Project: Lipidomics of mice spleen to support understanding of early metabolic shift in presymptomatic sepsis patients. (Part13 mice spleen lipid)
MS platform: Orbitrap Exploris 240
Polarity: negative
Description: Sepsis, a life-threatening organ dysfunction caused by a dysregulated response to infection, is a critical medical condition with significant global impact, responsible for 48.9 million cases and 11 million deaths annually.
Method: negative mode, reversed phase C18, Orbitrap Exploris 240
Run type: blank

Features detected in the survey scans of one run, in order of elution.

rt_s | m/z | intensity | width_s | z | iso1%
407 | 608.331 | 3.2e4 | 19 | - | -
407 | 219.950 | 2.6e4 | 9 | - | -
408 | 306.919 | 2.9e4 | 64 | - | -
408 | 712.773 | 2.5e4 | 7 | - | -
408 | 384.160 | 2.3e4 | 5 | - | -
409 | 238.932 | 2.1e4 | 8 | - | -
409 | 505.802 | 2.1e4 | 16 | 3 | 133
409 | 293.179 | 3.2e4 | 54 | - | -
409 | 234.912 | 2.6e4 | 41 | - | -
409 | 393.171 | 2.4e4 | 43 | - | -
409 | 690.778 | 2.2e4 | 5 | - | -
410 | 436.877 | 3.3e4 | 12 | - | -
410 | 312.857 | 2.8e4 | 29 | - | -
410 | 238.871 | 2.4e4 | 8 | - | -
410 | 201.941 | 2.3e4 | 53 | - | -
411 | 216.781 | 3.0e4 | 22 | - | -
411 | 526.848 | 2.3e4 | 15 | - | -
411 | 560.886 | 2.1e4 | 12 | - | -
412 | 222.842 | 4.4e4 | 51 | - | -
412 | 564.829 | 3.2e4 | 23 | - | -
412 | 309.895 | 2.9e4 | 11 | - | -
412 | 354.913 | 2.2e4 | 6 | - | -
413 | 384.875 | 3.3e4 | 27 | - | -
413 | 306.909 | 2.1e4 | 5 | - | -
413 | 420.068 | 2.9e4 | 32 | - | -
413 | 473.852 | 2.9e4 | 11 | - | -
413 | 272.959 | 2.6e4 | 7 | - | -
413 | 343.909 | 2.2e4 | 21 | - | -
413 | 299.919 | 2.2e4 | 11 | - | -
414 | 230.766 | 2.7e4 | 16 | - | -
414 | 439.888 | 2.7e4 | 14 | - | -
415 | 495.245 | 2.4e4 | 7 | - | -
415 | 305.215 | 2.7e4 | 14 | - | -
417 | 396.891 | 2.2e4 | 4 | - | -
417 | 535.289 | 2.1e4 | 6 | - | -
417 | 780.758 | 3.0e4 | 5 | - | -
417 | 608.330 | 2.8e4 | 15 | - | -
417 | 250.980 | 2.5e4 | 11 | - | -
418 | 311.875 | 3.0e4 | 8 | - | -
418 | 313.856 | 2.9e4 | 30 | - | -
418 | 519.849 | 2.1e4 | 6 | - | -
419 | 514.163 | 3.0e4 | 23 | - | -
419 | 774.808 | 2.8e4 | 21 | - | -
419 | 391.872 | 2.6e4 | 19 | - | -
419 | 980.581 | 3.8e4 | 7 | - | -
419 | 918.613 | 3.0e4 | 11 | - | -
419 | 354.912 | 2.3e4 | 3 | - | -
420 | 460.875 | 3.3e4 | 11 | - | -
420 | 255.770 | 2.6e4 | 10 | - | -
420 | 246.965 | 2.6e4 | 21 | - | -
421 | 618.785 | 3.3e4 | 23 | - | -
421 | 257.955 | 2.6e4 | 5 | - | -
421 | 219.950 | 2.4e4 | 23 | - | -
421 | 522.195 | 2.4e4 | 15 | - | -
421 | 781.631 | 3.8e4 | 9 | - | -
421 | 836.776 | 2.6e4 | 8 | - | -
421 | 227.493 | 2.5e4 | 27 | - | -
421 | 513.169 | 2.5e4 | 9 | - | -
421 | 450.845 | 2.3e4 | 5 | - | -
421 | 324.942 | 2.2e4 | 14 | - | -
422 | 506.132 | 2.8e4 | 7 | - | -
423 | 772.609 | 3.6e4 | 9 | - | -
423 | 660.824 | 2.9e4 | 14 | - | -
423 | 626.253 | 2.3e4 | 6 | - | -
423 | 301.863 | 4.0e4 | 32 | - | -
423 | 202.940 | 2.7e4 | 37 | - | -
423 | 550.799 | 2.6e4 | 6 | - | -
423 | 525.866 | 2.5e4 | 3 | - | -
424 | 617.227 | 3.0e4 | 44 | - | -
424 | 462.879 | 2.1e4 | 8 | - | -
425 | 716.777 | 2.8e4 | 8 | - | -
425 | 436.877 | 2.9e4 | 17 | - | -
425 | 417.077 | 2.8e4 | 5 | - | -
425 | 304.903 | 2.6e4 | 16 | - | -
425 | 362.940 | 2.1e4 | 21 | - | -
426 | 352.853 | 5.3e4 | 5 | - | -
427 | 254.917 | 2.6e4 | 23 | - | -
427 | 381.859 | 2.2e4 | 7 | - | -
427 | 520.832 | 3.6e4 | 35 | - | -
427 | 774.808 | 3.0e4 | 7 | - | -
427 | 233.155 | 2.6e4 | 4 | - | -
427 | 222.028 | 2.2e4 | 10 | - | -
428 | 304.925 | 2.3e4 | 6 | - | -
428 | 517.111 | 2.3e4 | 10 | - | -
428 | 574.177 | 2.2e4 | 5 | - | -
428 | 201.941 | 2.1e4 | 10 | - | -
429 | 644.787 | 2.6e4 | 27 | - | -
429 | 328.881 | 2.5e4 | 79 | - | -
429 | 564.829 | 2.4e4 | 5 | - | -
429 | 299.905 | 2.2e4 | 6 | - | -
429 | 208.936 | 2.4e4 | 23 | - | -
429 | 280.905 | 2.3e4 | 20 | - | -
430 | 306.909 | 2.5e4 | 27 | - | -
430 | 436.816 | 2.1e4 | 5 | - | -
431 | 429.877 | 2.2e4 | 11 | - | -
431 | 267.847 | 2.8e4 | 11 | - | -
431 | 868.041 | 2.7e4 | 8 | 1 | 87
431 | 625.803 | 2.7e4 | 13 | - | -
432 | 857.147 | 3.0e4 | 6 | - | -
432 | 866.042 | 2.3e4 | 6 | - | -
